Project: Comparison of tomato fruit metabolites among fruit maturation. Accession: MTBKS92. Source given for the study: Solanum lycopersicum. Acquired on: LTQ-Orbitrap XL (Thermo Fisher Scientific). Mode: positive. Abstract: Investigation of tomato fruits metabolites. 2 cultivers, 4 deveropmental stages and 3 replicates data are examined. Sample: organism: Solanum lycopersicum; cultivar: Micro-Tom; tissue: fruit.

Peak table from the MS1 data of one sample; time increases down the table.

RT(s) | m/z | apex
1656 | 177.034 | 3.8e4
1658 | 918.506 | 2.6e5
1658 | 607.265 | 2.0e5
1658 | 158.003 | 1.5e5
1658 | 1102.699 | 1.2e5
1658 | 141.959 | 9.0e4
1658 | 125.986 | 6.6e4
1658 | 1120.729 | 5.2e4
1660 | 454.228 | 4.5e4
1660 | 376.233 | 3.5e4
1666 | 775.448 | 1.2e5
1666 | 1010.151 | 4.1e4
1666 | 420.223 | 3.7e4
1667 | 1050.548 | 1.4e5
1667 | 940.547 | 6.1e4
1667 | 542.259 | 6.0e4
1667 | 432.347 | 3.5e4
1669 | 594.400 | 1.8e5
1669 | 534.291 | 8.1e4
1671 | 275.091 | 8.0e4
1671 | 1018.558 | 5.0e4
1671 | 518.296 | 3.7e4
1674 | 1084.590 | 1.1e5
1674 | 1067.564 | 6.9e4
1675 | 343.039 | 4.9e4
1677 | 371.993 | 7.3e4
1677 | 358.066 | 6.2e4
1677 | 198.895 | 4.4e4
1677 | 377.097 | 3.6e4
1681 | 147.044 | 3.1e5
1682 | 273.105 | 2.0e5
1682 | 357.028 | 1.4e5
1682 | 273.111 | 1.2e5
1682 | 273.040 | 1.2e5
1682 | 273.135 | 8.1e4
1682 | 273.016 | 7.6e4
1682 | 198.894 | 6.6e4
1682 | 273.166 | 5.8e4
1682 | 273.211 | 4.3e4
1682 | 596.060 | 4.0e4
1682 | 577.974 | 3.6e4
1682 | 272.940 | 3.5e4
1683 | 577.805 | 3.5e4
1684 | 273.059 | 3.2e5
1684 | 273.056 | 3.0e5
1684 | 273.049 | 2.1e5
1684 | 273.103 | 2.0e5
1684 | 273.054 | 1.9e5
1684 | 870.124 | 1.2e5
1684 | 564.118 | 9.2e4
1684 | 198.896 | 7.1e4
1684 | 842.174 | 6.9e4
1684 | 274.126 | 6.1e4
1684 | 327.359 | 6.0e4
1684 | 700.152 | 5.9e4
1684 | 578.007 | 4.7e4
1684 | 235.184 | 4.7e4
1684 | 577.907 | 4.3e4
1684 | 189.721 | 4.1e4
1684 | 382.077 | 3.7e4
1686 | 273.043 | 2.0e5
1686 | 273.098 | 1.8e5
1686 | 255.065 | 5.4e4
1686 | 327.363 | 4.9e4
1686 | 577.959 | 4.1e4
1686 | 119.049 | 3.8e4
1686 | 428.083 | 3.8e4
1686 | 577.940 | 3.6e4
1687 | 272.998 | 7.4e4
1687 | 171.029 | 7.3e4
1687 | 409.048 | 6.4e4
1687 | 577.751 | 4.0e4
1687 | 273.574 | 3.5e4
1688 | 841.171 | 1.5e5
1688 | 543.129 | 1.1e5
1688 | 273.156 | 7.5e4
1688 | 272.993 | 6.9e4
1688 | 272.031 | 6.6e4
1688 | 273.153 | 6.3e4
1688 | 273.179 | 6.0e4
1688 | 273.271 | 4.7e4
1688 | 272.980 | 4.6e4
1688 | 272.552 | 3.9e4
1688 | 273.170 | 3.6e4
1688 | 577.832 | 3.5e4
1689 | 274.096 | 6.5e4
1689 | 273.336 | 3.7e4
1690 | 341.050 | 1.2e5
1690 | 274.126 | 8.1e4
1690 | 198.890 | 7.7e4
1690 | 571.109 | 7.7e4
1690 | 189.743 | 5.2e4
1690 | 189.737 | 4.8e4
1690 | 189.725 | 4.7e4
1690 | 189.733 | 4.6e4
1690 | 189.729 | 4.4e4
1690 | 189.749 | 4.2e4
1690 | 189.718 | 4.2e4
1690 | 189.753 | 3.9e4
1690 | 1195.590 | 3.8e4
